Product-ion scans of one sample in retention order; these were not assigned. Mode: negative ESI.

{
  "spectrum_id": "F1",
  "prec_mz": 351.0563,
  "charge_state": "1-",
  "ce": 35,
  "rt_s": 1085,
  "productMz": [175.0654,305.2106],
  "ab": [999,31]
}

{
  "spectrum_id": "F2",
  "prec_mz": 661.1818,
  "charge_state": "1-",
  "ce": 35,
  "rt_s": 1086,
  "productMz": [471.2425,472.2084,513.2929,514.3777,567.2947,568.3201,585.2204,586.3684,602.2233,619.8521,629.2490,630.3491,643.3364,644.3160],
  "ab": [546,486,74,114,68,124,176,236,77,63,361,999,97,273]
}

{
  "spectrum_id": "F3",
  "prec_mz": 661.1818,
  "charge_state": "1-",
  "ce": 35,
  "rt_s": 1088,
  "productMz": [454.2567,471.2504,472.1716,513.2872,514.2072,568.2643,585.3276,586.4044,602.3755,620.4500,629.1762,630.2156,643.1931,644.3625],
  "ab": [133,370,589,106,139,141,153,363,96,120,333,999,75,271]
}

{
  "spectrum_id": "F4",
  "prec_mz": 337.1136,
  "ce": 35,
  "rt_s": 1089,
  "productMz": [128.9831,157.1157,216.9944,277.2112,291.1868,293.1131,319.2278],
  "ab": [999,31,97,229,263,65,382]
}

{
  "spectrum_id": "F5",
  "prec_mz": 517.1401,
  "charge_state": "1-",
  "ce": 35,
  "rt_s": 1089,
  "productMz": [175.9406,342.1400,389.0968,416.4458,446.1837,472.3072],
  "ab": [327,535,999,307,585,642]
}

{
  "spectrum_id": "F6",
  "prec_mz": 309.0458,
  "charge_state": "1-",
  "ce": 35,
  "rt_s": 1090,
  "productMz": [114.9170,128.9138,132.9360,174.9791,291.0930],
  "ab": [67,104,999,187,36]
}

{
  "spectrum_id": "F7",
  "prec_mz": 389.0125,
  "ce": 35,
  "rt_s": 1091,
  "productMz": [174.9396,341.1083,342.1941,343.1426],
  "ab": [999,127,548,630]
}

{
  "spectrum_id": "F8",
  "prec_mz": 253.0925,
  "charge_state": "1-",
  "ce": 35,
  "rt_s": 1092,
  "productMz": [207.0665],
  "ab": [999]
}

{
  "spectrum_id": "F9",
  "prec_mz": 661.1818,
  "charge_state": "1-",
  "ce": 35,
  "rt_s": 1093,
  "productMz": [411.3096,453.2463,471.3113,495.3253,513.2820,567.2411,585.3012,601.3188,619.3282,629.2927,643.3441],
  "ab": [54,56,656,49,144,109,397,104,158,999,206]
}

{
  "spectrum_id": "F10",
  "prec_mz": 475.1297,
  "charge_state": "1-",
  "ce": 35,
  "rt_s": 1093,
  "productMz": [133.0535,174.9563,281.1463,303.1674,311.0316,314.1060,332.9453,374.9125,384.9243,395.1361,429.3082,430.8880,456.3962,457.2252],
  "ab": [999,357,235,374,190,280,264,332,459,296,636,214,846,856]
}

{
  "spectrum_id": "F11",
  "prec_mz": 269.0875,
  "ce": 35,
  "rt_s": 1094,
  "productMz": [132.9278,148.9853,150.9889,201.1633,223.0231,224.9634,226.0214],
  "ab": [190,46,33,37,999,141,32]
}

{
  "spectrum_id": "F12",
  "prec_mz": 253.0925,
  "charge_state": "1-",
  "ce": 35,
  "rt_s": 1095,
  "productMz": [207.0744],
  "ab": [999]
}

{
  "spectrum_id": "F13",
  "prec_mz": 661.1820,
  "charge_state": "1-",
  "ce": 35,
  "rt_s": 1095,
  "productMz": [435.2901,453.1777,471.2657,495.2361,513.3116,567.2501,585.2680,601.3667,611.2781,619.2552,629.2660,643.2615],
  "ab": [41,89,612,61,150,127,399,118,37,110,999,268]
}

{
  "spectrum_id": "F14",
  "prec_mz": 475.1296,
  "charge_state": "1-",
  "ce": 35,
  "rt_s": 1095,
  "productMz": [133.1302,175.0898,223.0894,240.8228,292.9847,295.1615,303.1866,341.1028,342.2870,389.1065,429.2289,431.1729,444.2788,457.2390],
  "ab": [96,79,91,358,150,72,183,116,250,94,381,106,81,999]
}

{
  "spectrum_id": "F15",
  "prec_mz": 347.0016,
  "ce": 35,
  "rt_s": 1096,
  "productMz": [114.9594,133.0190,175.0643],
  "ab": [45,134,999]
}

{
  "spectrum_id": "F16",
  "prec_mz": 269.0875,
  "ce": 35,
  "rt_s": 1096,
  "productMz": [132.9863,149.0587,181.0321,223.1069,225.0607],
  "ab": [244,57,31,999,209]
}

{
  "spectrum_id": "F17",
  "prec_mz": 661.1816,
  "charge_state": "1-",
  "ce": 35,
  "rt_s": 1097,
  "productMz": [411.2286,435.2778,453.1445,471.3057,495.1803,513.3377,567.3323,585.2983,601.3436,611.3127,619.3121,629.3354,643.2730],
  "ab": [32,41,104,668,53,143,150,423,132,32,121,999,268]
}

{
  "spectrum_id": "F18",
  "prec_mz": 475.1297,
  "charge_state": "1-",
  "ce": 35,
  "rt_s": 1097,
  "productMz": [133.0692,174.9061,279.1531,302.9985,306.3757,341.3021,343.1193,346.9281,385.3943,399.1322,428.3246,429.0563,431.2221,457.2093],
  "ab": [973,253,276,367,247,757,677,281,774,348,725,666,396,999]
}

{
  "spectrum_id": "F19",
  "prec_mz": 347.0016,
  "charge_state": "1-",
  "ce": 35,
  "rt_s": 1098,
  "productMz": [114.9720,133.0472,174.9549],
  "ab": [37,105,999]
}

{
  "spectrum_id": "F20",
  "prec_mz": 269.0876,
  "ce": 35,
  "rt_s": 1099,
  "productMz": [132.9145,148.8729,176.9456,223.1262,225.1611],
  "ab": [197,36,34,999,82]
}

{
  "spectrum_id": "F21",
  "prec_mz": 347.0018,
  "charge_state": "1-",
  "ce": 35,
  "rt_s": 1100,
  "productMz": [114.9147,132.9203,175.0412],
  "ab": [49,115,999]
}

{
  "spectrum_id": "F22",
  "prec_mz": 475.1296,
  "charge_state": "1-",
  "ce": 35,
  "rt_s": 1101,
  "productMz": [240.9272,251.0052,259.2025,300.1906,344.3527,347.3896,378.3946,388.1156,392.0918,413.1320,429.9415,431.2985,432.2835,458.0658],
  "ab": [378,151,700,420,335,362,390,262,424,373,290,128,299,999]
}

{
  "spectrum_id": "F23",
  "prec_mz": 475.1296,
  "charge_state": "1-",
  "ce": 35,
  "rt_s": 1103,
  "productMz": [134.0915,300.0854,319.1872,329.3988,341.3372,346.0407,347.2045,382.3455,385.9099,389.0368,429.8095,432.2632,446.3472,457.9749],
  "ab": [100,183,121,70,278,144,133,42,132,70,170,376,269,999]
}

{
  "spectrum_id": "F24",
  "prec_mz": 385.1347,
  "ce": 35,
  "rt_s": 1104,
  "productMz": [175.0721,339.1538],
  "ab": [113,999]
}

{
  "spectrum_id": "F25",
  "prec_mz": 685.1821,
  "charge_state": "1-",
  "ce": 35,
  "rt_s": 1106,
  "productMz": [216.9948,303.1788,321.0059,343.0173,345.0305,363.2166,521.1786,539.2073,581.3287,625.3488,667.2305],
  "ab": [45,61,105,40,94,51,183,50,186,166,999]
}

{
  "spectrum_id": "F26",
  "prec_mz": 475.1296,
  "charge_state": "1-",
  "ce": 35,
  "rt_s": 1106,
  "productMz": [179.1572,179.9203,285.2911,299.8370,342.1248,364.1732,388.8868,399.9911,413.0207,414.0410,430.1007,432.4691,457.7432,459.0230],
  "ab": [100,169,62,266,724,153,117,108,488,257,999,197,758,112]
}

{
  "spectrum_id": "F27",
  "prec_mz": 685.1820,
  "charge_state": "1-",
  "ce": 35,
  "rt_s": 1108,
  "productMz": [303.1665,321.0073,343.0728,362.9749,521.2436,539.1060,581.2092,625.1494,667.2309],
  "ab": [117,63,68,43,200,76,161,169,999]
}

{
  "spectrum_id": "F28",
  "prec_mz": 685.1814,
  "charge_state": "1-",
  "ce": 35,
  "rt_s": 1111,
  "productMz": [217.2166,303.0967,321.1172,342.9989,345.0063,521.2371,539.1703,581.2466,625.1479,667.2469],
  "ab": [32,68,43,94,93,169,45,273,241,999]
}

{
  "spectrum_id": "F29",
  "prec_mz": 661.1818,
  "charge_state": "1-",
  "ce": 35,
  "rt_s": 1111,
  "productMz": [471.2852,472.2771,513.2615,514.3604,568.3550,585.2797,586.3151,602.2379,619.3397,620.3078,629.3727,630.2811,643.2415,644.2990],
  "ab": [364,404,115,148,210,144,409,117,61,113,442,999,60,266]
}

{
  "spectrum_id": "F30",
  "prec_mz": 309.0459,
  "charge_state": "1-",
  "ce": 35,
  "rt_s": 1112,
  "productMz": [115.0069,133.0155,174.9795,291.1866],
  "ab": [74,999,184,33]
}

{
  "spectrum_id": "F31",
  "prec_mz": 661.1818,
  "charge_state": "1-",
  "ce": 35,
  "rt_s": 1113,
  "productMz": [471.2531,472.2224,513.2240,514.3052,568.3350,585.2573,586.3401,601.4370,619.2706,620.3461,629.2803,630.2669,643.1785,644.2714],
  "ab": [593,385,142,139,126,214,266,114,124,130,906,999,213,322]
}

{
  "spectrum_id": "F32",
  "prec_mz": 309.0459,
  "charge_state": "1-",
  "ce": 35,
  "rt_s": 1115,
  "productMz": [128.9631,132.9975,174.9331],
  "ab": [56,999,201]
}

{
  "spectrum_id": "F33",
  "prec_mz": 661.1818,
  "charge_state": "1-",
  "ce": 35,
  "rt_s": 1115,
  "productMz": [471.3203,472.3087,513.2202,514.1665,568.2524,585.2423,586.3600,601.2458,602.4626,620.1895,629.3159,630.3565,643.2518,644.2991],
  "ab": [569,549,148,191,216,244,419,112,108,121,712,999,168,303]
}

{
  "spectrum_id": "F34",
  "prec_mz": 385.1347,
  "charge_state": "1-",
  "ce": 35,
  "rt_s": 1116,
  "productMz": [174.9238,339.1685],
  "ab": [64,999]
}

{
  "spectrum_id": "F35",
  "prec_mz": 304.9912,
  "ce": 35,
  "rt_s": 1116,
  "productMz": [114.8945,132.9972,258.9887],
  "ab": [72,999,47]
}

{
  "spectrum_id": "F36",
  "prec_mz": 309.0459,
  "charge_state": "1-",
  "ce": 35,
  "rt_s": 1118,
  "productMz": [115.0098,128.9810,132.9671,174.9941,291.0224],
  "ab": [44,46,999,145,65]
}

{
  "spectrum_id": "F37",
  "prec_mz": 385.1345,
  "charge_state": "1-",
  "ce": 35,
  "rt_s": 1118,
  "productMz": [175.0635,339.1943],
  "ab": [64,999]
}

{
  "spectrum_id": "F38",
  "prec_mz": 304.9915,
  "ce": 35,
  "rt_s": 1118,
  "productMz": [114.9326,132.9417,245.0309,259.0682],
  "ab": [82,999,33,45]
}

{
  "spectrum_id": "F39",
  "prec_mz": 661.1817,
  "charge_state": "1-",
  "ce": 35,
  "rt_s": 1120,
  "productMz": [411.2303,435.1891,453.2755,471.2310,495.2675,513.3093,567.3242,585.3489,601.3128,611.2537,619.3522,629.2490,643.3365],
  "ab": [53,30,94,580,61,137,132,377,95,34,122,999,256]
}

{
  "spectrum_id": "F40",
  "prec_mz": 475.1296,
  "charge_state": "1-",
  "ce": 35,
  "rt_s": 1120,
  "productMz": [132.8386,159.9333,174.9954,252.9295,259.0132,299.1249,329.0042,363.0416,385.0464,395.1848,415.0336,428.9219,431.0587,456.9185],
  "ab": [999,316,227,325,579,957,269,181,229,271,328,508,424,340]
}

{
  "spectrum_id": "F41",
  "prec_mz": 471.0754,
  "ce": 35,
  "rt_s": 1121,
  "productMz": [341.1041,387.0627,424.9552],
  "ab": [110,294,999]
}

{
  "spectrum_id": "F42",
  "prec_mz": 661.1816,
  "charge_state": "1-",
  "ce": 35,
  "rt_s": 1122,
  "productMz": [411.1721,453.2975,471.3040,495.1511,513.1984,567.2875,585.3463,601.1824,611.2902,619.2624,629.2415,643.3506],
  "ab": [42,86,616,39,176,135,441,93,34,146,999,253]
}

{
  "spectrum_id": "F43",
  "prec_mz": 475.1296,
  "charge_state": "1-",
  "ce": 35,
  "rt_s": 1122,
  "productMz": [198.9834,294.0827,298.9923,306.2169,340.9380,342.2363,359.2860,383.3537,391.2182,427.9069,429.1766,430.5200,457.4439,460.3028],
  "ab": [138,92,798,75,699,282,444,249,122,499,999,81,309,127]
}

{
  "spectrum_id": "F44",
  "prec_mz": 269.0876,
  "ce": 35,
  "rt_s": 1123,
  "productMz": [132.9416,149.0494,176.9051,181.1558,223.0084,225.0861],
  "ab": [227,33,53,37,999,130]
}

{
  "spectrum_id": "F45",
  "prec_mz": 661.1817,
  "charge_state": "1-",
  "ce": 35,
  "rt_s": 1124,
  "productMz": [411.2177,453.2556,471.2501,495.1961,513.2547,567.3106,585.2333,601.4078,611.2701,619.3914,629.2912,643.3630],
  "ab": [38,74,723,57,171,137,406,145,48,118,999,252]
}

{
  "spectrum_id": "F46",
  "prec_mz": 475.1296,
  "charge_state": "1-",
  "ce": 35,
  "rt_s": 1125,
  "productMz": [133.0686,303.1109,336.0516,371.1300,385.0696,391.3195,399.0930,403.3967,428.7390,431.1036,436.9782,454.8960,456.8291,457.9917],
  "ab": [541,627,267,253,276,363,217,249,999,387,268,446,806,615]
}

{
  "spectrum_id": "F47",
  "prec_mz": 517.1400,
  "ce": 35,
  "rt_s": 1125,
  "productMz": [175.1417,191.0541,295.0847,341.1821,342.2289,343.1713,345.0549,413.3064,429.0410,430.2126,433.1553],
  "ab": [999,165,423,219,132,258,94,61,212,51,123]
}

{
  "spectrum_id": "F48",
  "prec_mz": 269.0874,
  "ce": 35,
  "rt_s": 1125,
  "productMz": [133.0096,223.0251,225.1701],
  "ab": [133,999,121]
}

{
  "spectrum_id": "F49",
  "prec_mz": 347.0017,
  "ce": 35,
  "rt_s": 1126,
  "productMz": [115.0746,133.0305,172.9940,174.9369],
  "ab": [48,87,50,999]
}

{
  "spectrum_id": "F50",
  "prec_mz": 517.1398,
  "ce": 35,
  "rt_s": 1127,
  "productMz": [173.1902,193.0388,341.0157,343.4075,345.1726,383.2838,395.3599,454.3571,471.0931],
  "ab": [385,421,314,999,659,976,254,400,801]
}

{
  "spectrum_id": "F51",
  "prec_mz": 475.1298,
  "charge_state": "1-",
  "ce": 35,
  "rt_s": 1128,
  "productMz": [133.9361,343.9680,348.0826,365.1962,388.9886,430.1692,432.3008,457.5263,458.1365],
  "ab": [203,223,203,300,874,999,440,974,277]
}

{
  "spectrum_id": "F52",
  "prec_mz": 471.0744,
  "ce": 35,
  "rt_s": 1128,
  "productMz": [337.1881,341.1067,387.1470,425.0288],
  "ab": [36,268,431,999]
}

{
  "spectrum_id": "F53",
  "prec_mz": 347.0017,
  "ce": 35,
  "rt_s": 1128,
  "productMz": [114.8671,132.9761,175.0039,191.0276,303.0204],
  "ab": [36,158,999,53,31]
}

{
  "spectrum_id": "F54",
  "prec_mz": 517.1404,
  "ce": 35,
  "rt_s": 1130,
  "productMz": [173.0654,175.1161,235.0543,324.7773,343.1245,348.4238,360.9016,383.0278,401.1437,436.2231,473.1160,498.8494],
  "ab": [76,999,193,165,352,204,394,500,111,115,243,395]
}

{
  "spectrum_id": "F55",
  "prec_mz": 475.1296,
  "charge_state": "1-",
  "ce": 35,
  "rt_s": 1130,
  "productMz": [178.9511,300.0039,341.9157,347.2936,377.9376,387.2287,389.1576,391.9310,393.0821,396.2160,417.3161,430.0678,457.3000,457.9587],
  "ab": [115,59,350,158,103,263,51,173,198,79,150,450,79,999]
}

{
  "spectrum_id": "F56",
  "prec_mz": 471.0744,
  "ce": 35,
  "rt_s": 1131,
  "productMz": [341.2294,387.1171,425.0827],
  "ab": [198,342,999]
}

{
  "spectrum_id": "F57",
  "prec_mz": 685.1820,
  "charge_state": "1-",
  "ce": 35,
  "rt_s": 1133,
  "productMz": [303.1333,321.1104,343.0895,344.9077,363.1080,521.2741,539.2893,581.2829,609.1472,625.1573,667.2556],
  "ab": [66,46,103,53,47,192,118,223,32,105,999]
}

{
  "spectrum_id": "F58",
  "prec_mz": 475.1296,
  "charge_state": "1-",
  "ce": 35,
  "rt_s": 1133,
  "productMz": [134.1637,259.1471,329.9123,341.8478,373.3718,377.9159,389.1186,392.1227,395.1451,430.4013,460.9546],
  "ab": [242,140,747,475,239,251,999,593,163,805,184]
}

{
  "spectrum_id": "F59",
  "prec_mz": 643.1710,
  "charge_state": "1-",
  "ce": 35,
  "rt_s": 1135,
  "productMz": [302.9053,321.1503,338.2038,437.2589,479.1582,497.2400,539.2073,577.3831,597.0966,625.2639],
  "ab": [110,63,60,34,288,80,281,39,36,999]
}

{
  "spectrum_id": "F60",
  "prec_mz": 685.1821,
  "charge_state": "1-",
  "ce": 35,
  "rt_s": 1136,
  "productMz": [303.0171,320.9622,343.0347,345.1299,363.1455,521.2393,539.0168,581.2285,609.5052,625.3123,643.0801,667.2990],
  "ab": [55,64,118,90,33,189,123,277,67,236,40,999]
}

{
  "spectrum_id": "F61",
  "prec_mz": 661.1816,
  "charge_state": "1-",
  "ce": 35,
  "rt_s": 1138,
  "productMz": [453.2578,471.2195,472.2672,513.2853,514.2774,568.3671,585.2715,586.3017,602.2402,620.2015,629.3519,630.3378,643.5430,644.3787],
  "ab": [101,451,429,113,175,98,242,467,116,96,642,999,169,241]
}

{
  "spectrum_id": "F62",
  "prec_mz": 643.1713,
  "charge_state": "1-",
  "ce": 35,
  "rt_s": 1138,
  "productMz": [302.9538,338.0704,479.1011,497.2999,539.2728,625.2664],
  "ab": [104,47,200,72,268,999]
}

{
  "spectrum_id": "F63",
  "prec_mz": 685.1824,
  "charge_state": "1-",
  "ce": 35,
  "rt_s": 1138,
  "productMz": [303.0477,321.2422,343.1355,345.0289,363.0961,495.1367,519.4234,521.2922,551.0414,581.2852,625.2627,667.3005],
  "ab": [88,38,147,36,53,52,31,144,54,261,147,999]
}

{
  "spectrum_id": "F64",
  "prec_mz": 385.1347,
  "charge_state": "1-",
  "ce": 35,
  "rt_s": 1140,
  "productMz": [339.1517],
  "ab": [999]
}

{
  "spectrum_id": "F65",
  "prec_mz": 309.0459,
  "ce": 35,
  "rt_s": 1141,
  "productMz": [114.8589,128.9545,133.0283,175.0459,263.1407,265.0248,281.0683,291.1108],
  "ab": [95,89,999,158,77,41,80,150]
}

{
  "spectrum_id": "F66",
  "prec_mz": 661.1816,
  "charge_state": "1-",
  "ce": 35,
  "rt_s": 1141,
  "productMz": [453.3241,471.2308,472.2371,514.3064,567.3676,585.2647,586.3329,602.2795,619.4005,620.3699,629.3305,630.3950,643.2541,644.4057],
  "ab": [86,790,419,108,166,209,369,126,100,161,741,999,134,257]
}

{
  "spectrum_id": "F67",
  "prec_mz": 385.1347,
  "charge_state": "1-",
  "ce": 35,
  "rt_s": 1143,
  "productMz": [339.1476],
  "ab": [999]
}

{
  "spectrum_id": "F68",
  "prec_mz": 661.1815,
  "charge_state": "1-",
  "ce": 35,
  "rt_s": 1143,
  "productMz": [471.2625,472.3325,496.3607,513.3662,514.2489,568.3447,585.2202,586.2910,601.2542,602.3830,620.2879,629.4293,630.3770,644.2755],
  "ab": [323,551,91,104,184,135,309,399,72,191,174,456,999,240]
}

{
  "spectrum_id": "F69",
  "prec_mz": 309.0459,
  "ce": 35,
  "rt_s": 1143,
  "productMz": [115.0323,128.8274,132.9855,172.9716,175.0000,263.0599,265.0356,290.9161],
  "ab": [81,62,999,30,143,96,39,51]
}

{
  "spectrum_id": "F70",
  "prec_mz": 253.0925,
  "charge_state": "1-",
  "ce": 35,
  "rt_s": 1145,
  "productMz": [207.1043],
  "ab": [999]
}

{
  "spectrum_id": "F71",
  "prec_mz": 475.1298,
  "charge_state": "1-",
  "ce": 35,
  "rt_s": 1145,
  "productMz": [132.9818,151.1421,258.8136,292.8651,328.8412,341.3849,347.1833,355.1600,385.3230,389.2521,429.0581,431.2869,438.9392,457.1714],
  "ab": [404,90,155,242,152,137,109,116,224,181,999,283,94,343]
}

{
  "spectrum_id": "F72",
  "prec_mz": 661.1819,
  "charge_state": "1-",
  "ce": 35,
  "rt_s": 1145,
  "productMz": [411.3070,453.2225,471.2857,495.3159,513.2378,567.2283,585.2803,601.2567,611.2606,619.3017,629.2916,643.3422],
  "ab": [40,62,691,35,159,133,326,118,31,151,999,264]
}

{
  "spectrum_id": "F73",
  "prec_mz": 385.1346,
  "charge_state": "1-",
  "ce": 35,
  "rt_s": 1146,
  "productMz": [339.1680],
  "ab": [999]
}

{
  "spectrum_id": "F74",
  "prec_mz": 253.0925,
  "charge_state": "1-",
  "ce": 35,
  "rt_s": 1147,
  "productMz": [179.0130,207.0166],
  "ab": [51,999]
}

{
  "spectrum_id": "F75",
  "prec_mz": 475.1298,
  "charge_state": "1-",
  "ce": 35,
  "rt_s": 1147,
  "productMz": [132.8487,174.1694,259.1999,303.1260,328.9861,342.1976,370.7459,374.2198,385.4605,395.3693,429.2810,431.0562,456.9453],
  "ab": [746,774,999,216,206,551,561,146,495,578,438,931,596]
}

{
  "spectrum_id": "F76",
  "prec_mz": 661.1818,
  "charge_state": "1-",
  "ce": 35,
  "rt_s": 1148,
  "productMz": [411.1729,435.2252,453.2037,471.2578,513.2492,525.1104,567.3197,569.2724,585.3047,601.3316,619.3696,629.2701,643.3245],
  "ab": [41,45,59,539,163,35,110,35,387,117,127,999,297]
}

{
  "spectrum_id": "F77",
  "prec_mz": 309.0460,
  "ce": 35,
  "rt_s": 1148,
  "productMz": [114.9523,129.0713,132.9311,147.0296,175.0297,263.0056,291.1097],
  "ab": [74,40,999,53,114,55,131]
}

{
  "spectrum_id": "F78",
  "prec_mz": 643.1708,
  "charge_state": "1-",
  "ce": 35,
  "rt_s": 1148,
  "productMz": [303.0623,321.2631,437.0638,479.0858,497.1278,539.2071,625.2389],
  "ab": [121,34,32,137,164,381,999]
}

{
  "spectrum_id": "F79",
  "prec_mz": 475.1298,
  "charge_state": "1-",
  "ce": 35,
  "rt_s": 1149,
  "productMz": [132.9016,311.1807,328.9519,340.9663,347.0757,374.1650,385.3217,389.1814,390.8691,398.0304,429.1532,431.0914,457.2393,457.9815],
  "ab": [999,188,660,300,643,454,395,344,248,214,499,562,530,238]
}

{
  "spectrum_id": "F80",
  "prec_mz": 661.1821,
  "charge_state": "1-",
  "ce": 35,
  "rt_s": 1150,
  "productMz": [453.2810,471.1864,495.2869,513.3052,525.3377,567.3047,585.3080,587.2335,601.2761,619.3234,629.2665,643.2480],
  "ab": [112,608,55,146,35,161,428,33,121,95,999,257]
}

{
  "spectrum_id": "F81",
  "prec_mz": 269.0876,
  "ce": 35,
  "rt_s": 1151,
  "productMz": [133.0033,177.0130,201.1814,223.0201,225.1349,250.9394],
  "ab": [145,35,54,999,149,38]
}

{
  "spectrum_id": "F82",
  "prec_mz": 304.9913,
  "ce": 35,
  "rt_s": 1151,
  "productMz": [115.0204,132.9357,259.0696],
  "ab": [59,999,62]
}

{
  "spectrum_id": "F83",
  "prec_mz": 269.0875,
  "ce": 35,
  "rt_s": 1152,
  "productMz": [132.9739,223.0799,225.1282],
  "ab": [97,999,88]
}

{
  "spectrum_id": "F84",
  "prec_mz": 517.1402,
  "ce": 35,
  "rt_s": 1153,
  "productMz": [319.1302,327.1649,337.1921,341.0255,343.2166,383.2686,427.2903,456.8526,471.0031,480.6780],
  "ab": [223,999,385,798,794,586,973,799,583,995]
}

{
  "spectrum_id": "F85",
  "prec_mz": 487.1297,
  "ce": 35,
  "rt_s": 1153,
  "productMz": [145.1535,146.8770,174.0313,175.1279,179.9814,220.9695,341.1213,342.1945,403.1249,408.3087,415.1714,440.4638,441.1142,469.3555],
  "ab": [566,103,205,102,151,80,887,56,149,78,293,116,396,999]
}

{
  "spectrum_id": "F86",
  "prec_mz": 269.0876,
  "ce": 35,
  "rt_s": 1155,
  "productMz": [132.8697,149.0734,181.1088,223.0004,225.0845],
  "ab": [111,31,35,999,104]
}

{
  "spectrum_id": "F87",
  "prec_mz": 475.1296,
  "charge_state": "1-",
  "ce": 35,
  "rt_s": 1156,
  "productMz": [133.9297,172.9012,254.2804,280.9276,300.0346,342.0856,378.3292,385.2586,386.0415,412.0656,430.0374,431.6534,458.0960],
  "ab": [524,167,410,172,107,780,186,195,188,113,999,84,612]
}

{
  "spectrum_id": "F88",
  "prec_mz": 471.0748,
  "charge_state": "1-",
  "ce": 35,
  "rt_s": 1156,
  "productMz": [341.1408,387.0626,424.4071,425.0606],
  "ab": [253,393,32,999]
}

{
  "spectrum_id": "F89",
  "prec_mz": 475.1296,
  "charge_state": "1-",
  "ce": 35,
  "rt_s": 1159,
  "productMz": [270.2058,281.9214,327.8263,348.6553,378.1138,386.4423,390.2082,425.2437,429.8398,433.1348,458.0760],
  "ab": [40,93,211,89,152,71,75,103,999,190,655]
}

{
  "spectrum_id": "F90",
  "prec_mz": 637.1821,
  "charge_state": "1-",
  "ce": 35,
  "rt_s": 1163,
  "productMz": [461.3540,462.9705,503.2163,517.2853,533.1830,552.8856,573.9087,591.0505],
  "ab": [286,104,999,96,218,562,65,541]
}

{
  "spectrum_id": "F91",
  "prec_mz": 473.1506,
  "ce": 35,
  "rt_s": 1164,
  "productMz": [175.1408,205.1732,251.0703,283.1855,339.1365,341.1589,343.1793,387.1773,399.0735,426.9685,427.6839,455.2945],
  "ab": [33,35,66,40,37,67,65,288,36,999,63,132]
}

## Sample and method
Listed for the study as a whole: Petroselinum crispum, blank sample
Mass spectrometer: LTQ-FT (Thermo Fisher Scientific)
This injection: cultivar: Paramount; tissue: shoot; treatment: cultivation shelf grown; organism: Petroselinum crispum
Title: LC-MS analysis of parsley
